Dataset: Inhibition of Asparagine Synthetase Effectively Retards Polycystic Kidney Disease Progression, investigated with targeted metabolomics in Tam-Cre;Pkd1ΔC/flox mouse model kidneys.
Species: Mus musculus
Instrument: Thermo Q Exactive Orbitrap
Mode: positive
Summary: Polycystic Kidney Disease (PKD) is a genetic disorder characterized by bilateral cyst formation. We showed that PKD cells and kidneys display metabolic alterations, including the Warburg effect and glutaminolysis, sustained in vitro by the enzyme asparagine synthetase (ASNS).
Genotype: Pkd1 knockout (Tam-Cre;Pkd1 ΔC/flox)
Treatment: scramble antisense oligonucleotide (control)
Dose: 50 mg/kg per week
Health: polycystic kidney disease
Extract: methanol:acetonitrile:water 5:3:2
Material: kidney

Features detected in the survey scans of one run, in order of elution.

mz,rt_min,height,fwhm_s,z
343.161,0.69,3.1e5,1,-
193.570,0.69,3.0e5,1,-
316.212,0.69,2.9e5,1,-
384.772,0.69,2.9e5,1,-
457.169,0.69,2.9e5,1,-
217.154,0.69,2.8e5,1,-
202.119,0.69,2.7e5,1,-
709.791,0.69,2.7e5,1,-
222.079,0.69,2.7e5,1,-
226.082,0.69,2.7e5,1,-
389.239,0.69,2.7e5,1,-
300.199,0.69,2.6e5,1,-
215.016,0.69,2.5e5,1,-
217.118,0.69,2.4e5,1,-
231.093,0.69,2.4e5,1,-
290.080,0.69,2.3e5,1,-
339.070,0.69,2.3e5,1,-
308.587,0.69,2.1e5,1,-
173.092,0.69,2.0e5,2,-
155.081,0.69,1.8e5,1,-
189.039,0.69,1.8e5,1,-
101.060,0.69,1.7e5,1,-
310.113,0.69,1.5e5,2,-
115.039,0.69,1.3e5,6,-
192.032,0.69,1.4e6,1,-
120.081,0.69,1.3e6,1,-
146.027,0.69,9.1e5,1,-
261.058,0.69,6.8e5,1,-
243.183,0.69,6.3e5,1,-
276.181,0.69,5.2e5,1,-
74.096,0.69,5.0e5,12,-
195.123,0.69,4.9e5,2,-
231.170,0.69,3.7e5,1,-
369.590,0.69,3.2e5,1,-
141.959,0.69,3.0e5,1,-
474.069,0.69,2.4e5,2,-
828.088,0.69,2.2e5,1,-
85.029,0.69,2.2e5,2,-
122.027,0.69,2.0e5,2,-
146.081,0.69,1.8e5,1,-
483.128,0.69,1.7e5,2,-
205.097,0.70,1.7e6,2,-
217.105,0.70,1.5e6,1,-
188.071,0.70,1.3e6,2,-
172.977,0.70,9.7e5,1,-
260.106,0.70,9.2e5,1,-
99.512,0.70,5.5e5,1,-
182.985,0.70,3.7e5,1,-
82.537,0.70,2.5e5,1,-
112.018,0.70,2.3e5,1,-
172.097,0.70,2.2e5,2,-
193.930,0.70,2.1e5,1,-
359.104,0.70,2.0e5,1,-
231.084,0.70,2.0e5,1,-
100.510,0.70,1.5e5,2,-
98.512,0.70,1.5e6,1,-
239.149,0.70,7.9e5,3,-
220.118,0.70,7.0e5,2,-
111.020,0.70,6.5e5,1,-
90.526,0.70,4.0e5,1,-
113.964,0.70,2.4e5,2,-
127.039,0.70,2.3e5,70,-
201.927,0.70,2.1e5,1,-
224.948,0.70,1.7e5,1,-
291.907,0.70,1.4e5,1,-
124.039,0.70,1.3e5,4,-
236.957,0.70,1.2e5,1,-
283.263,0.70,1.0e5,71,-
238.045,0.71,1.4e5,2,-
298.036,0.71,1.4e5,2,-
223.999,0.71,9.6e4,2,-
183.086,0.71,9.4e4,1,-
159.113,0.71,6.7e4,67,-
284.207,0.71,2.2e5,3,-
169.986,0.71,1.7e5,2,-
275.053,0.71,1.7e5,4,-
240.181,0.71,1.2e5,2,-
240.152,0.71,8.8e4,2,-
113.000,0.72,6.9e5,5,-
84.045,0.72,6.3e5,10,-
155.010,0.72,1.1e5,4,-
187.126,0.72,6.5e4,10,-
132.077,0.72,8.1e5,2,-
173.021,0.72,7.9e5,5,-
372.545,0.72,5.0e5,4,2
246.170,0.72,2.1e5,4,-
308.082,0.72,1.9e5,2,-
744.083,0.72,1.4e5,4,-
560.079,0.73,1.7e5,3,1
574.095,0.73,1.1e5,2,-
175.090,0.73,8.6e4,68,-
297.242,0.73,7.2e4,34,-
298.186,0.73,6.6e4,3,-
130.050,0.73,4.4e5,4,-
333.570,0.73,1.9e5,3,2
283.175,0.74,4.4e5,4,-
140.011,0.74,2.0e5,5,-
113.071,0.74,1.5e5,15,-
130.159,0.74,1.1e5,4,-
666.134,0.74,9.1e4,3,-
